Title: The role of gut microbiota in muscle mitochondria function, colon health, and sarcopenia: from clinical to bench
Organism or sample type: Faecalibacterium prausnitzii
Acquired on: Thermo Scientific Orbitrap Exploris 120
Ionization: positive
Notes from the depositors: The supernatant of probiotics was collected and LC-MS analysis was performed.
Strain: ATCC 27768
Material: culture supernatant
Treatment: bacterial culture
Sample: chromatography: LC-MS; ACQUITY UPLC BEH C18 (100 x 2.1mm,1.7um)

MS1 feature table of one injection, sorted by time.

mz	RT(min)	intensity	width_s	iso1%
583.3	3.56	2.6e6	3	30
626.3	3.56	2.5e6	6	40
1055.1	3.56	2.5e6	3	23
1065.6	3.56	2.5e6	3	81
430.2	3.56	2.2e6	3	-
1054.6	3.56	2.2e6	3	66
858.9	3.56	2.0e6	3	53
859.4	3.56	1.8e6	3	27
314.1	3.56	1.3e6	5	-
1077.1	3.56	1.3e6	4	27
144.1	3.56	1.2e6	3	-
1076.6	3.56	1.2e6	4	64
662.3	3.56	1.0e6	3	35
1044.1	3.56	9.1e5	3	-
971.0	3.56	8.9e5	5	-
375.2	3.56	7.8e5	3	-
1043.6	3.56	7.6e5	4	86
269.1	3.56	7.1e5	5	-
452.2	3.56	6.9e5	7	-
497.3	3.56	6.9e5	9	-
519.3	3.56	6.9e5	5	-
214.1	3.56	6.4e5	3	-
869.9	3.56	6.0e5	3	58
527.2	3.56	5.6e5	5	-
982.5	3.56	5.3e5	3	-
545.3	3.56	5.3e5	3	-
870.4	3.56	5.1e5	3	-
291.1	3.56	4.8e5	4	-
299.1	3.56	4.3e5	3	-
684.3	3.56	4.2e5	3	45
83.1	3.56	4.2e5	4	-
652.4	3.56	3.9e5	5	-
236.1	3.56	3.6e5	5	-
388.2	3.56	3.4e5	7	-
601.8	3.56	3.4e5	5	-
834.5	3.56	3.4e5	3	-
535.2	3.56	3.3e5	8	-
323.1	3.56	3.1e5	5	-
866.9	3.56	3.0e5	3	-
665.8	3.56	3.0e5	3	-
521.3	3.56	2.9e5	6	-
1101.6	3.56	2.6e5	7	-
554.3	3.56	2.3e5	3	-
254.2	3.57	9.5e5	15	-
818.9	3.57	8.6e5	4	-
513.2	3.57	8.4e5	5	-
460.2	3.57	7.2e5	3	-
298.2	3.57	5.5e5	3	-
241.1	3.57	5.0e5	5	-
829.4	3.57	4.9e5	3	63
500.3	3.57	4.2e5	3	-
829.9	3.57	3.6e5	3	-
676.8	3.57	3.5e5	4	-
807.9	3.57	3.3e5	3	-
353.1	3.57	2.8e5	4	-
303.1	3.57	2.3e5	7	-
671.3	3.57	2.2e5	9	-
656.4	3.58	1.2e6	4	36
301.1	3.58	1.2e6	3	-
370.2	3.58	1.1e6	5	-
551.3	3.58	1.1e6	3	-
818.4	3.58	8.0e5	4	42
886.5	3.58	6.4e5	6	-
796.4	3.58	4.8e5	4	-
357.1	3.58	4.8e5	3	-
686.4	3.58	4.6e5	4	44
632.3	3.58	4.6e5	5	-
886.9	3.58	4.3e5	5	-
174.1	3.58	3.9e5	9	-
898.0	3.58	3.7e5	6	-
907.8	3.58	3.7e5	3	-
383.2	3.58	3.3e5	3	-
444.3	3.58	2.9e5	5	-
316.1	3.58	2.6e5	11	-
639.8	3.58	2.5e5	3	-
610.3	3.60	3.3e6	5	24
588.3	3.60	2.5e6	5	-
278.2	3.60	2.3e6	3	-
196.1	3.60	2.1e6	3	-
361.2	3.60	2.1e6	3	-
311.1	3.60	1.7e6	3	-
780.5	3.60	1.4e6	5	47
210.0	3.60	1.3e6	3	-
759.4	3.60	1.3e6	3	-
675.3	3.60	1.2e6	4	-
149.0	3.60	1.1e6	3	-
781.3	3.60	9.0e5	3	-
75.0	3.60	8.8e5	3	-
697.3	3.60	8.7e5	5	-
900.1	3.60	7.6e5	4	55
468.3	3.60	7.4e5	5	-
570.3	3.60	5.8e5	3	-
666.3	3.60	5.5e5	3	-
993.5	3.60	5.4e5	5	-
567.3	3.60	5.1e5	3	34
914.4	3.60	4.8e5	5	64
897.5	3.60	4.7e5	5	-
70.1	3.60	4.5e5	5	-
807.4	3.60	4.5e5	6	-
453.2	3.60	4.4e5	5	-
